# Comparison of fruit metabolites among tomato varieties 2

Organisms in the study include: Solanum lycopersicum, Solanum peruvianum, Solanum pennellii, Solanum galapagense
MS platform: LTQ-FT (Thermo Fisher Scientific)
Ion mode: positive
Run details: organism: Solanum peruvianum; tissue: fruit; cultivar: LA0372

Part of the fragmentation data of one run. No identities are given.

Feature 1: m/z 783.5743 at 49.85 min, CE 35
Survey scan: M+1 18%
Large (over 15%): m/z 736.6865,730.8467,598.7294,554.6741,521.5864,520.4524,503.4993,502.4138,499.4333,459.3865

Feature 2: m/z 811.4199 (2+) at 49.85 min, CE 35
Large (over 15%): m/z 788.4764,736.9456,680.2009
Small (up to 15%): m/z 1222.5601,1165.4963,1164.5792,728.0992,722.9695,681.0722,666.1939

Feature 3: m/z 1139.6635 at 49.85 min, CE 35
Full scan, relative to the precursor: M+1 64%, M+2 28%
Large (over 15%): m/z 1121.6034,1081.5271
Small (up to 15%): m/z 1111.5145,1082.5485,1053.6729,1010.5140

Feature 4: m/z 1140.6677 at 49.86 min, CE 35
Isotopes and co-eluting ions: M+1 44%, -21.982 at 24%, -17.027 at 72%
Large (over 15%): m/z 1122.6025,1082.5592,1081.6898
Small (up to 15%): m/z 1121.7451,1112.6023,1083.5590,1054.5916,1011.5388

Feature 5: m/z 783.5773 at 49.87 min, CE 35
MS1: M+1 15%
Large (over 15%): m/z 763.7814,723.6309,651.1823,607.2424,520.2419,503.8021,502.5995,470.3069,447.4114
Small (up to 15%): m/z 603.3688

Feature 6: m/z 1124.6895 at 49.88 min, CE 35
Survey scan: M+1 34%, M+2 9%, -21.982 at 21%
Large (over 15%): m/z 1106.5165,1066.6365,1065.7311
Small (up to 15%): m/z 1096.4609,1067.6553,1038.6343,995.5573,994.5331,899.4628,864.4316

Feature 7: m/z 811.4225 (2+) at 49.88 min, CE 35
Large (over 15%): m/z 1165.5166,788.4919,737.5766,736.8216,680.2345
Small (up to 15%): m/z 1164.5416,793.6659,722.7653,681.0112,666.2307

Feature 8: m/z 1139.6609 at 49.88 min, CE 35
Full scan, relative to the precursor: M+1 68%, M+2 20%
Large (over 15%): m/z 1121.5786,1081.5525
Small (up to 15%): m/z 1111.5308,1082.6077,1053.5518,1010.4819

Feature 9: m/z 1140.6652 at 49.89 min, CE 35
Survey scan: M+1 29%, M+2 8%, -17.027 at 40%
Large (over 15%): m/z 1122.5632,1082.5405,1081.5396
Small (up to 15%): m/z 1121.5671,1112.5723,1083.5110,1054.6053,1011.6211,1010.5776

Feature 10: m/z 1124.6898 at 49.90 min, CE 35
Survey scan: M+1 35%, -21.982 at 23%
Large (over 15%): m/z 1106.5750,1066.4644
Small (up to 15%): m/z 1096.6143,1067.5685,1038.6013,995.5746

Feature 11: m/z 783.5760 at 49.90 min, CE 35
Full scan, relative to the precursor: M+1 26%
Large (over 15%): m/z 774.3653,685.4412,663.4095,563.3902,554.0884,521.4241,503.3696,502.3452,443.4832,307.2044

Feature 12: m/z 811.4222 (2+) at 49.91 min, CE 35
Large (over 15%): m/z 788.6537,736.9594,680.2181
Small (up to 15%): m/z 1222.5078,1165.5542,1164.6259,793.7404,722.8227,681.0087,666.2299

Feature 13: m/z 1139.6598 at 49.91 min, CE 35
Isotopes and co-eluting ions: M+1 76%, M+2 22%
Large (over 15%): m/z 1121.5522,1081.5187
Small (up to 15%): m/z 1111.5784,1082.7089,1053.5847,1010.5969

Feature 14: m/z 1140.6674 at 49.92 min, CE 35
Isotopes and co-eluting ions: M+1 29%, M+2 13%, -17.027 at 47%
Large (over 15%): m/z 1122.5988,1082.5934,1081.6489
Small (up to 15%): m/z 1121.8015,1112.6555,1083.6602,1054.6006,1011.6409

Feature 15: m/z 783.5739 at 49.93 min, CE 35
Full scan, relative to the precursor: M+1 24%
Large (over 15%): m/z 736.6089,614.6530,600.5325,521.3073,520.1548,503.3237,502.3005,499.4857,471.4958,349.2276

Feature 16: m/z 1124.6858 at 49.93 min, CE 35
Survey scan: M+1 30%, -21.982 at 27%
Large (over 15%): m/z 1106.4989,1066.6504,1065.8499
Small (up to 15%): m/z 1096.6873,1067.6335,1038.6689,995.7118,864.5914

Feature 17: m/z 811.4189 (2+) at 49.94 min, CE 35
Large (over 15%): m/z 1165.5129,788.5166,736.9878,680.3717
Small (up to 15%): m/z 1222.5522,1164.5293,793.9408,736.3072,722.9763,666.2229

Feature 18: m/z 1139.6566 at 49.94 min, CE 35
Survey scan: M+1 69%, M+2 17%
Large (over 15%): m/z 1121.5656,1081.5596
Small (up to 15%): m/z 1111.5704,1082.5505,1053.5547,1010.4504

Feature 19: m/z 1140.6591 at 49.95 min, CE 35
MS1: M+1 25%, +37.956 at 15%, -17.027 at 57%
Large (over 15%): m/z 1122.5693,1082.6050,1081.7849
Small (up to 15%): m/z 1121.7285,1112.4193,1083.6147,1054.5199,1011.5527

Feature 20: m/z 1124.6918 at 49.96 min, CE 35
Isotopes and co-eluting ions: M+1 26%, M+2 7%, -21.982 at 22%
Large (over 15%): m/z 1106.6841,1066.6296,1065.7769
Small (up to 15%): m/z 1105.9777,1096.6987,1067.5007,1038.6805,995.6198,994.7124,864.4276

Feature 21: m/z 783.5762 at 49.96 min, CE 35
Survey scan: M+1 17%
Large (over 15%): m/z 763.5682,751.7373,747.6230,722.3217,619.2258,553.7068,532.3310,520.2427,503.5615,462.5279

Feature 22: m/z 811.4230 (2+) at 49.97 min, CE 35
Large (over 15%): m/z 788.4152,736.9186,680.2106,666.5098
Small (up to 15%): m/z 1222.4882,1165.4866,1164.4734,793.6240,722.8392,680.9050

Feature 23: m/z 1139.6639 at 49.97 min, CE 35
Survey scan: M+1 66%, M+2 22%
Large (over 15%): m/z 1121.5950,1081.5508
Small (up to 15%): m/z 1111.5598,1082.6360,1053.5403,1010.4728

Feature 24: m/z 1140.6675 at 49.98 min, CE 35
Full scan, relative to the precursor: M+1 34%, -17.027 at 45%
Large (over 15%): m/z 1122.5740,1121.5615,1082.5919,1081.6129
Small (up to 15%): m/z 1112.5957,1111.5532,1054.6821,1053.6321,1011.5667,1010.5768

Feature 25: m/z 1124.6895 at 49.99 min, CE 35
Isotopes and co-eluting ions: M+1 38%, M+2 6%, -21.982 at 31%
Large (over 15%): m/z 1106.6237,1066.5945,1065.7344
Small (up to 15%): m/z 1105.7690,1096.7600,1067.6909,1038.7114,995.5769,994.6965

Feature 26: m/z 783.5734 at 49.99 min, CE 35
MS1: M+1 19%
Large (over 15%): m/z 765.1116,737.1548,709.6572,600.6498,560.1808,558.9684,520.4943,503.5381,502.3651,499.4799

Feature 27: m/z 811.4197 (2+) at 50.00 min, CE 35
Large (over 15%): m/z 1165.5544,737.5706,736.7577,680.2793
Small (up to 15%): m/z 1164.6190,788.9911,788.2802,722.8159,681.0422,666.5327

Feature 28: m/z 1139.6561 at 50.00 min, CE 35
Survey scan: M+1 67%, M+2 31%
Large (over 15%): m/z 1121.5505,1081.6063
Small (up to 15%): m/z 1111.4891,1082.5789,1053.6169,1010.5083

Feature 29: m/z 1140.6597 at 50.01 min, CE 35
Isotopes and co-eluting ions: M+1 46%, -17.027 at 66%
Large (over 15%): m/z 1122.5811,1082.5917,1081.5774
Small (up to 15%): m/z 1121.5713,1112.6938,1083.4829,1011.5594

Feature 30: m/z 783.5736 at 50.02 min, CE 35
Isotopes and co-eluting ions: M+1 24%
Large (over 15%): m/z 763.2377,651.3236,642.6781,575.7292,553.7990,521.4233,520.3449,503.4047,502.3823,499.6030

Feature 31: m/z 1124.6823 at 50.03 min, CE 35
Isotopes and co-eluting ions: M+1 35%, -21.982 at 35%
Large (over 15%): m/z 1106.5906,1066.6183,1065.7900
Small (up to 15%): m/z 1105.7968,1096.7656,1067.5919,1038.4331,995.6055,864.4561

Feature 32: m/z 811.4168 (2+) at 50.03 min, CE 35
Large (over 15%): m/z 1165.4978,788.3398,737.4712,736.7689,722.9977,680.9464,680.2487
Small (up to 15%): m/z 1222.4501,1066.4539,666.2132

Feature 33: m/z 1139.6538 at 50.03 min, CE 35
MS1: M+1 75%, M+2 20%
Large (over 15%): m/z 1121.5759,1081.5153
Small (up to 15%): m/z 1111.6322,1082.6465,1053.5648,1010.4672

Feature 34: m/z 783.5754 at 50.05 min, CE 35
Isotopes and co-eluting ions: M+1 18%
Large (over 15%): m/z 763.4711,710.4377,701.0337,657.6612,629.7243,553.5535,521.5468,520.4272,503.3156,502.4218

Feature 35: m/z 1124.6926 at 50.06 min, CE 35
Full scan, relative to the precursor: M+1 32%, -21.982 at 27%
Large (over 15%): m/z 1106.6267,1066.6431,1065.8030
Small (up to 15%): m/z 1105.7404,1096.6531,1067.6436,1038.5240,995.5564,994.5022

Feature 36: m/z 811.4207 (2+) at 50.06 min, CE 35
Large (over 15%): m/z 1165.5613,788.5194,737.4987,736.7726,680.4932,666.2562
Small (up to 15%): m/z 1222.5535,1164.5251,722.7420,679.8136

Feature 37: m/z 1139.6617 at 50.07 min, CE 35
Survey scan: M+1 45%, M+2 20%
Large (over 15%): m/z 1121.5653,1081.5879
Small (up to 15%): m/z 1111.4927,1082.5586,1053.5140,1010.4829

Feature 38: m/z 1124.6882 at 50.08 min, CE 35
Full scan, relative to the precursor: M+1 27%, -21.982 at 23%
Large (over 15%): m/z 1106.5762,1066.5964
Small (up to 15%): m/z 1096.4656,1067.6349,1065.8184,1038.6975,995.6810,994.8003,864.5708

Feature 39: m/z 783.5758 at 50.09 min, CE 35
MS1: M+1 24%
Large (over 15%): m/z 763.3682,553.6855,521.4111,520.2183,503.4865,502.5787,429.1371
Small (up to 15%): m/z 765.7614,600.2482,488.9453

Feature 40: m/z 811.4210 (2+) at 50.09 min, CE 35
Large (over 15%): m/z 1165.5720,788.4426,737.4102,736.7394,722.9695,680.3929
Small (up to 15%): m/z 1222.5682,1164.4810,793.5665,666.2131

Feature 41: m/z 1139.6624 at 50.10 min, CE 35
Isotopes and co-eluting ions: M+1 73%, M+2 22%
Large (over 15%): m/z 1121.5768,1081.5470
Small (up to 15%): m/z 1111.6154,1082.6173,1053.5801,1010.5879

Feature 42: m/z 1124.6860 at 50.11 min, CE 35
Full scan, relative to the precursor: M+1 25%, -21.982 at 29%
Large (over 15%): m/z 1106.5612,1066.5308
Small (up to 15%): m/z 1096.5608,1067.5698,1038.5642,995.6766

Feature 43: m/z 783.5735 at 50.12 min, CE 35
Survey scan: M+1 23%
Large (over 15%): m/z 768.3250,708.2390,645.2603,630.2454,583.2325,521.2467,520.4222,503.2623,502.0583,479.0731

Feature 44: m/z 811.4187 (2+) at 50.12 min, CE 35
Large (over 15%): m/z 1165.5454,788.4395,737.4725,736.7943,723.0004,680.4517
Small (up to 15%): m/z 1222.5114,793.5772,679.8035,666.2839

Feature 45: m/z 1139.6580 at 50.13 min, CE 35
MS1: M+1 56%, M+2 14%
Large (over 15%): m/z 1121.5604,1081.5454
Small (up to 15%): m/z 1111.7280,1082.6575,1053.6104,1010.5206

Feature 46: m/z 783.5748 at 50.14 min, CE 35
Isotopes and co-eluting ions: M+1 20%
Large (over 15%): m/z 708.9420,644.4771,558.5572,553.7776,527.7279,521.3427,520.3238,503.3983,502.4750,426.1439

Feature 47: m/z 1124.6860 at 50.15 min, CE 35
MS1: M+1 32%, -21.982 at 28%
Large (over 15%): m/z 1106.4927,1066.5896,1065.7068
Small (up to 15%): m/z 1096.6295,1067.5370,1038.6398,995.5990,864.4823

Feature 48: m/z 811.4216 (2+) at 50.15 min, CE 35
Large (over 15%): m/z 1165.5814,788.5276,737.4503,736.7828,722.9418,680.5136
Small (up to 15%): m/z 1222.5345,1164.6545,679.8909,666.4716

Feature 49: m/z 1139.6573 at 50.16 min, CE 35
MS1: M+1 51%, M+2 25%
Large (over 15%): m/z 1121.5397,1081.5259
Small (up to 15%): m/z 1111.5491,1082.5247,1053.5629,1010.4880

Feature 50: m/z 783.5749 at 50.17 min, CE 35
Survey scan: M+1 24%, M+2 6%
Large (over 15%): m/z 751.3594,655.9785,642.7979,600.6953,599.4252,503.3071,502.2809,467.2174,418.8935,394.3596

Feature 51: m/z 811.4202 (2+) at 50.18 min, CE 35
Large (over 15%): m/z 1165.4666,788.5522,737.5129,736.7844,680.2383
Small (up to 15%): m/z 1222.5049,793.7119,728.2738,680.9738,666.1708

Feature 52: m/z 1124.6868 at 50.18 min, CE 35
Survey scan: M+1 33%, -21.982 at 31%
Large (over 15%): m/z 1106.6272,1066.5389
Small (up to 15%): m/z 1096.6685,1067.6818,1038.7228,995.5107

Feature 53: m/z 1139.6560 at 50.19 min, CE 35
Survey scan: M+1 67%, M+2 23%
Large (over 15%): m/z 1121.5730,1081.5769
Small (up to 15%): m/z 1111.4548,1082.5938,1053.5143,1010.4138

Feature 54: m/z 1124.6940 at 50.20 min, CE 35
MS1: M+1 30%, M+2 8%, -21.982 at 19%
Large (over 15%): m/z 1106.5533,1066.6445,1066.0392
Small (up to 15%): m/z 1096.5786,1067.6484,1062.7456,1038.6388,995.6787,995.0590,864.5823

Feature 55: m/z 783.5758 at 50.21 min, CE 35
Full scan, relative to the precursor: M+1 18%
Large (over 15%): m/z 750.7986,737.5517,704.3196,691.9268,527.2809,520.4241,503.4818,502.4318,493.3456
Small (up to 15%): m/z 443.5117

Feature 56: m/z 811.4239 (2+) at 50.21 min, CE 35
Large (over 15%): m/z 1165.5227,788.4952,737.5013,736.7913,680.9459,680.2099
Small (up to 15%): m/z 1164.5002,793.6274,722.8483,666.2054

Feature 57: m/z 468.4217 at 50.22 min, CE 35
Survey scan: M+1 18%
Large (over 15%): m/z 451.0971,409.4254,332.3374,189.1808,177.1932,175.1793,161.1682,149.0898,147.1363,135.1559

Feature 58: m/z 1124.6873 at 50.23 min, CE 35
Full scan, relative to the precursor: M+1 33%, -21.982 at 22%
Large (over 15%): m/z 1106.6093,1066.5991
Small (up to 15%): m/z 1105.9939,1096.5061,1067.6456,1065.8234,1038.6455,995.5533,864.4429

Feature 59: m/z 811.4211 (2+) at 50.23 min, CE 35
Large (over 15%): m/z 1165.5037,788.5005,736.9521,722.9955,680.2084
Small (up to 15%): m/z 1222.5371,1164.4639,1066.4531,681.0211,666.1898

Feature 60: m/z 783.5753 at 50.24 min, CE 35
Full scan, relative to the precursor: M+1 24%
Large (over 15%): m/z 739.6060,734.4335,729.4615,651.4819,590.4868,521.2887,520.5894,503.5445,502.4417,393.1291

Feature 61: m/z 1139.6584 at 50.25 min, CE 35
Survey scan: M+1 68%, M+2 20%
Large (over 15%): m/z 1121.5211,1081.5519
Small (up to 15%): m/z 1111.5758,1082.5640,1053.5337,1010.5007

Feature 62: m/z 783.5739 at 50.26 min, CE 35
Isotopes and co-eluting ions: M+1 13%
Large (over 15%): m/z 761.9398,571.6930,557.0482,553.7314,548.5880,520.4205,503.3057,502.2827
Small (up to 15%): m/z 697.5638,500.5571

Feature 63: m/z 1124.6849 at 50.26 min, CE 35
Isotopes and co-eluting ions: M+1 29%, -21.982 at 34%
Large (over 15%): m/z 1106.5819,1066.5903,1065.7738
Small (up to 15%): m/z 1096.6666,1067.5955,1038.6560,995.6044,994.8365

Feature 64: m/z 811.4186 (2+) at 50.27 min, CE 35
Large (over 15%): m/z 1165.5504,788.4839,737.4556,736.7803,680.9846,680.2520
Small (up to 15%): m/z 1164.4968,793.5844,722.8149,666.2144

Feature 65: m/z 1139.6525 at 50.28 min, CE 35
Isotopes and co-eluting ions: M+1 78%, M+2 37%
Large (over 15%): m/z 1121.5715,1081.4958
Small (up to 15%): m/z 1111.5211,1082.5687,1053.6315,1010.4419

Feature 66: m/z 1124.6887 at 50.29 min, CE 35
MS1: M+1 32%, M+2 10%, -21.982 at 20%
Large (over 15%): m/z 1106.6687,1066.5981,1065.7068
Small (up to 15%): m/z 1106.0507,1096.6246,1067.5634,1038.7137,995.5581,994.7676

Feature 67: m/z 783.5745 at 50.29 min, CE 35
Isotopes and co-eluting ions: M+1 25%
Large (over 15%): m/z 765.2086,628.9030,598.7226,597.2675,583.2812,553.4086,521.2896,503.4631,502.5027,392.2562

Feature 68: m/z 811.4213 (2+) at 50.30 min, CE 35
Large (over 15%): m/z 1165.4958,788.4690,737.5020,736.7585,722.9727,680.3526,666.5042
Small (up to 15%): m/z 1222.4890,1164.4904,794.0016

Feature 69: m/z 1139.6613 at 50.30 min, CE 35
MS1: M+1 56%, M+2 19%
Large (over 15%): m/z 1121.5636,1081.5994
Small (up to 15%): m/z 1111.7048,1082.6818,1053.5530,1010.5039

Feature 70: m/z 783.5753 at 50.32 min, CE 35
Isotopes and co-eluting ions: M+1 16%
Large (over 15%): m/z 775.2265,710.0263,655.6299,653.4179,642.3333,571.1630,553.6149,520.4245,503.4146,502.4294

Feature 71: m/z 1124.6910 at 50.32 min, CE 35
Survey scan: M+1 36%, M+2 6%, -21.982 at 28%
Large (over 15%): m/z 1106.5466,1066.7034,1066.1030
Small (up to 15%): m/z 1096.6257,1067.5842,1038.6525,995.5471,899.5422,864.5000

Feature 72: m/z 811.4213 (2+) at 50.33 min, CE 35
Large (over 15%): m/z 737.0499,736.3476,680.2294,666.3934
Small (up to 15%): m/z 1165.5354,1066.5500,793.6223,788.4500,722.7523,680.9748

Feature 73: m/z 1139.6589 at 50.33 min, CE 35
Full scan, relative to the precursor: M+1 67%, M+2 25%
Large (over 15%): m/z 1121.5698,1081.5076
Small (up to 15%): m/z 1111.5193,1082.6161,1053.5642,1010.4741

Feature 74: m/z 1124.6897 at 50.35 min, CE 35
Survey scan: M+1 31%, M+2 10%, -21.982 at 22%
Large (over 15%): m/z 1106.6663,1066.6492,1065.8578
Small (up to 15%): m/z 1105.9834,1096.8038,1067.7107,1038.5022,995.4764,899.6282,864.5657

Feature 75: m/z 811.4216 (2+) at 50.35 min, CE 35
Large (over 15%): m/z 1165.5692,788.3036,737.4946,736.7581,680.3851
Small (up to 15%): m/z 1222.5214,1164.7651,793.5758,722.8258,666.5815

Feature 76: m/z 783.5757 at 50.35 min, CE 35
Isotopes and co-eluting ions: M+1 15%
Large (over 15%): m/z 553.9097,520.7838,502.4813,454.2190
Small (up to 15%): m/z 724.7740,719.5524,716.5468,702.4316,571.3066,521.7393

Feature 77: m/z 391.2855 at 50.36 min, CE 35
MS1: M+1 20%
Large (over 15%): m/z 278.9501,167.0514,149.0817
Small (up to 15%): m/z 260.8075,260.1895

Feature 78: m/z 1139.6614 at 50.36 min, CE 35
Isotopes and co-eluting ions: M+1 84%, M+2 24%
Large (over 15%): m/z 1121.5897,1081.5126
Small (up to 15%): m/z 1111.5408,1082.5244,1053.5015,1010.5051

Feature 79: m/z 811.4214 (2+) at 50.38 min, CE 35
Large (over 15%): m/z 1165.5535,793.6660,788.3795,737.4995,736.7764,681.0782,680.2881,666.5678
Small (up to 15%): m/z 1222.6328,722.7967

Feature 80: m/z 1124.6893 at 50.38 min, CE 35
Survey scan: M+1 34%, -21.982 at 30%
Large (over 15%): m/z 1106.6088,1066.4834
Small (up to 15%): m/z 1096.5918,1067.5000,1038.5867,995.7048

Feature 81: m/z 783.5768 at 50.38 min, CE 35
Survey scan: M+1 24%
Large (over 15%): m/z 774.0573,696.6895,600.6085,553.3498,531.2598,521.3470,503.4335,502.5066,495.9553,393.0292

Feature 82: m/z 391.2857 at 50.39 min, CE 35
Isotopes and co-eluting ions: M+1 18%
Large (over 15%): m/z 279.0287,167.0406,149.0369
Small (up to 15%): m/z 370.8736

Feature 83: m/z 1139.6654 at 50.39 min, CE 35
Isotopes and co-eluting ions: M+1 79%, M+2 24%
Large (over 15%): m/z 1121.6028,1081.5410
Small (up to 15%): m/z 1111.5359,1082.5503,1053.5505,1010.4609

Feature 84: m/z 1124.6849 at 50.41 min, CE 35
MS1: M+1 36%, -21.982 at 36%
Large (over 15%): m/z 1106.6420,1066.6595,1065.7666
Small (up to 15%): m/z 1105.7823,1096.4495,1067.6807,1038.6002,995.5267,994.5461,864.5212

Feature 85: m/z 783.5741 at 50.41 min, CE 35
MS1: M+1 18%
Large (over 15%): m/z 765.1950,600.3635,571.4957,554.6664,521.3594,520.4589,503.4205,502.1752
Small (up to 15%): m/z 595.2039,506.4833

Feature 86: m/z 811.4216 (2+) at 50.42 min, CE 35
Large (over 15%): m/z 1165.5110,736.9208,680.2286
Small (up to 15%): m/z 1222.5380,1164.3993,1066.5564,788.3553,722.8152,681.0183,666.2192

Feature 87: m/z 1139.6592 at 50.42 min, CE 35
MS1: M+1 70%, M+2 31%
Large (over 15%): m/z 1121.5583,1081.5713
Small (up to 15%): m/z 1111.5680,1082.5071,1053.6061,1010.4285

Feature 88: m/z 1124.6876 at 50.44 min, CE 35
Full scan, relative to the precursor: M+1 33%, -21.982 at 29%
Large (over 15%): m/z 1106.6099,1066.6433,1065.8066
Small (up to 15%): m/z 1105.6611,1096.6440,1067.6831,1038.6122,995.5458,994.7065,899.5675

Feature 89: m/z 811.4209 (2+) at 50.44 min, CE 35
Large (over 15%): m/z 1165.5054,788.4250,737.2050,736.4235,723.1049,680.3167
Small (up to 15%): m/z 1222.4788,1164.5232,793.6282,666.1829

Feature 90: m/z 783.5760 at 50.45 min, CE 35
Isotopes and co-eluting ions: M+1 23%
Large (over 15%): m/z 716.6299,600.6473,584.4526,553.9743,521.6547,520.4059,503.4511,502.1631,437.2329,425.4721

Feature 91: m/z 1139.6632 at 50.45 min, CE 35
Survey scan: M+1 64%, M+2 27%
Large (over 15%): m/z 1121.5363,1081.5443
Small (up to 15%): m/z 1111.5887,1082.4877,1053.5869,1010.6006

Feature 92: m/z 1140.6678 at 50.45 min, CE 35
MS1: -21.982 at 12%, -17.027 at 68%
Large (over 15%): m/z 1122.6143,1082.5020
Small (up to 15%): m/z 1121.9895,1112.6121,1083.5891,1054.5262,1011.6104

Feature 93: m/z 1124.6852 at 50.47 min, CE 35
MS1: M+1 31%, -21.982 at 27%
Large (over 15%): m/z 1106.6451,1066.6042,1065.7173
Small (up to 15%): m/z 1105.8191,1096.5684,1067.6646,1062.7294,1038.6091,995.5723,994.6533

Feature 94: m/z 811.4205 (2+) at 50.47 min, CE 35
Large (over 15%): m/z 1165.5591,788.5349,737.4793,736.7659,681.0579,680.2398
Small (up to 15%): m/z 793.6896,728.1193,722.8400,666.5611

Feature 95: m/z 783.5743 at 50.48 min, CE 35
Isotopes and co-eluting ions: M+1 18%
Large (over 15%): m/z 765.6417,750.8060,708.6969,671.6523,544.1871,521.3445,520.5765,503.2917,502.3849,447.2770

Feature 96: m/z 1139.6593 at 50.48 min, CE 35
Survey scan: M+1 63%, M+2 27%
Large (over 15%): m/z 1121.5802,1081.5396
Small (up to 15%): m/z 1111.6305,1082.6394,1053.5448,1010.4873

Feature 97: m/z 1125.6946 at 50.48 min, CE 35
Large (over 15%): m/z 1107.6304,1106.6096,1067.6063,1066.5941
Small (up to 15%): m/z 1097.6799,1096.5977,1039.6193,1038.6392,996.6531,995.5972

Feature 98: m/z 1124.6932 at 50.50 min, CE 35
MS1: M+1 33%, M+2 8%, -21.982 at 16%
Large (over 15%): m/z 1106.6003,1066.6589
Small (up to 15%): m/z 1096.5444,1067.6743,1065.8774,1038.6208,995.6501

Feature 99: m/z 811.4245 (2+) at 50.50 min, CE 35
Large (over 15%): m/z 1165.5482,788.3053,737.5933,736.8400,680.2364
Small (up to 15%): m/z 1164.5038,793.9866,722.9680,680.9593,666.3466

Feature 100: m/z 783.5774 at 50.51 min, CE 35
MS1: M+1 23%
Large (over 15%): m/z 767.5203,695.4576,682.0615,553.7233,521.3221,520.2234,503.3277,502.1188,500.3361,423.7396
